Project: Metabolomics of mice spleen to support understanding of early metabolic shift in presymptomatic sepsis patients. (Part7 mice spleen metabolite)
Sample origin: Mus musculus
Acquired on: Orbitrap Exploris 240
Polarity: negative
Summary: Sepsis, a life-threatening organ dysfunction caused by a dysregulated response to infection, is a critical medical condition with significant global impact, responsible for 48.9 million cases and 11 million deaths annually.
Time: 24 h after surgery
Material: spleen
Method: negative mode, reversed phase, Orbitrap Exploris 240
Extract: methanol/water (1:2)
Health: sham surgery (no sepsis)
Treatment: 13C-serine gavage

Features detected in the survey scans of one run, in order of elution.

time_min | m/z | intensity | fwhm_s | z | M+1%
6.02 | 267.096 | 1.2e5 | 3 | - | -
6.02 | 345.039 | 8.8e4 | 3 | - | -
6.02 | 299.034 | 6.9e4 | 3 | - | -
6.02 | 210.077 | 5.0e4 | 3 | - | -
6.02 | 335.011 | 4.0e4 | 3 | - | -
6.02 | 355.969 | 3.7e4 | 3 | - | -
6.03 | 651.782 | 2.0e5 | 3 | 2 | 55
6.03 | 628.829 | 1.5e5 | 3 | 2 | 70
6.03 | 706.390 | 1.5e5 | 3 | 1 | 31
6.03 | 875.428 | 1.4e5 | 3 | 1 | 58
6.03 | 332.125 | 1.3e5 | 3 | - | -
6.03 | 300.193 | 1.2e5 | 4 | 1 | 17
6.03 | 414.186 | 7.0e4 | 3 | - | -
6.04 | 343.199 | 5.9e4 | 3 | - | -
6.04 | 291.102 | 4.1e4 | 4 | - | -
6.04 | 422.118 | 4.0e4 | 3 | - | -
6.04 | 582.192 | 3.6e4 | 3 | - | -
6.05 | 648.354 | 2.2e5 | 3 | 2 | 84
6.05 | 357.961 | 2.0e5 | 3 | 1 | 16
6.05 | 227.140 | 1.9e5 | 15 | - | -
6.05 | 464.265 | 5.8e4 | 3 | - | -
6.05 | 542.281 | 4.7e4 | 3 | - | -
6.05 | 474.294 | 4.0e4 | 3 | - | -
6.05 | 240.135 | 3.9e4 | 5 | - | -
6.06 | 199.109 | 2.7e5 | 3 | - | -
6.06 | 323.982 | 1.6e5 | 3 | - | -
6.06 | 322.993 | 1.4e5 | 3 | - | -
6.06 | 287.016 | 9.8e4 | 3 | - | -
6.06 | 377.966 | 6.5e4 | 3 | - | -
6.06 | 324.990 | 4.9e4 | 3 | - | -
6.06 | 367.990 | 4.5e4 | 3 | - | -
6.07 | 350.021 | 2.4e5 | 3 | - | -
6.07 | 339.992 | 2.2e5 | 3 | - | -
6.07 | 365.097 | 1.7e5 | 3 | - | -
6.07 | 351.029 | 1.4e5 | 3 | - | -
6.07 | 375.968 | 1.2e5 | 3 | - | -
6.07 | 340.999 | 7.7e4 | 3 | - | -
6.07 | 341.989 | 6.3e4 | 3 | - | -
6.07 | 376.976 | 5.7e4 | 3 | - | -
6.07 | 419.016 | 4.4e4 | 3 | - | -
6.08 | 392.108 | 7.3e4 | 3 | - | -
6.09 | 423.037 | 1.1e5 | 3 | - | -
6.09 | 171.012 | 1.0e5 | 6 | - | -
6.09 | 413.008 | 8.5e4 | 3 | - | -
6.09 | 378.039 | 8.3e4 | 3 | - | -
6.09 | 346.102 | 4.2e4 | 3 | - | -
6.11 | 661.415 | 2.3e5 | 2 | - | -
6.11 | 366.180 | 1.8e5 | 3 | - | -
6.11 | 393.199 | 1.7e5 | 2 | - | -
6.11 | 376.188 | 1.2e5 | 6 | - | -
6.11 | 467.094 | 9.7e4 | 3 | - | -
6.11 | 286.177 | 9.6e4 | 3 | - | -
6.11 | 420.100 | 8.5e4 | 3 | - | -
6.11 | 530.239 | 8.4e4 | 3 | 2 | 56
6.11 | 356.200 | 6.4e4 | 3 | - | -
6.11 | 368.177 | 5.3e4 | 2 | - | -
6.11 | 446.173 | 4.2e4 | 3 | - | -
6.11 | 596.305 | 4.0e4 | 3 | - | -
6.11 | 277.066 | 3.8e4 | 2 | - | -
6.12 | 455.069 | 2.8e5 | 3 | 1 | 37
6.12 | 475.126 | 1.9e5 | 3 | - | -
6.12 | 430.128 | 9.5e4 | 3 | - | -
6.12 | 398.191 | 9.2e4 | 3 | - | -
6.12 | 357.251 | 8.8e4 | 3 | - | -
6.12 | 384.123 | 6.7e4 | 3 | - | -
6.13 | 221.093 | 2.3e5 | 3 | 1 | 14
6.13 | 320.162 | 4.1e4 | 3 | - | -
6.14 | 406.050 | 2.5e5 | 3 | - | -
6.14 | 396.021 | 2.1e5 | 3 | - | -
6.14 | 315.117 | 1.0e5 | 5 | - | -
6.14 | 385.993 | 8.7e4 | 3 | - | -
6.14 | 375.120 | 8.1e4 | 3 | - | -
6.14 | 402.150 | 7.5e4 | 4 | - | -
6.14 | 583.253 | 7.4e4 | 3 | 2 | 88
6.14 | 358.198 | 6.2e4 | 3 | - | -
6.14 | 346.162 | 6.0e4 | 4 | - | -
6.14 | 394.199 | 4.5e4 | 4 | - | -
6.14 | 247.130 | 3.9e4 | 5 | - | -
6.15 | 360.029 | 2.4e5 | 3 | - | -
6.15 | 374.097 | 1.8e5 | 3 | - | -
6.15 | 505.230 | 1.2e5 | 3 | - | -
6.15 | 396.994 | 8.6e4 | 3 | - | -
6.15 | 350.000 | 8.1e4 | 3 | - | -
6.15 | 274.120 | 8.1e4 | 3 | - | -
6.15 | 386.966 | 6.6e4 | 2 | - | -
6.15 | 237.101 | 5.3e4 | 5 | - | -
6.15 | 156.103 | 4.7e4 | 5 | - | -
6.16 | 293.151 | 2.6e5 | 3 | - | -
6.16 | 464.165 | 2.2e5 | 3 | - | -
6.16 | 349.013 | 1.8e5 | 3 | - | -
6.16 | 328.092 | 1.5e5 | 3 | - | -
6.16 | 350.172 | 1.3e5 | 3 | - | -
6.16 | 629.316 | 1.3e5 | 3 | - | -
6.16 | 600.319 | 9.9e4 | 3 | - | -
6.16 | 300.193 | 9.0e4 | 3 | - | -
6.16 | 337.976 | 7.8e4 | 3 | - | -
6.16 | 394.011 | 7.0e4 | 3 | - | -
6.16 | 271.070 | 6.8e4 | 3 | - | -
6.16 | 659.322 | 6.7e4 | 3 | 2 | 97
6.16 | 329.081 | 5.9e4 | 3 | - | -
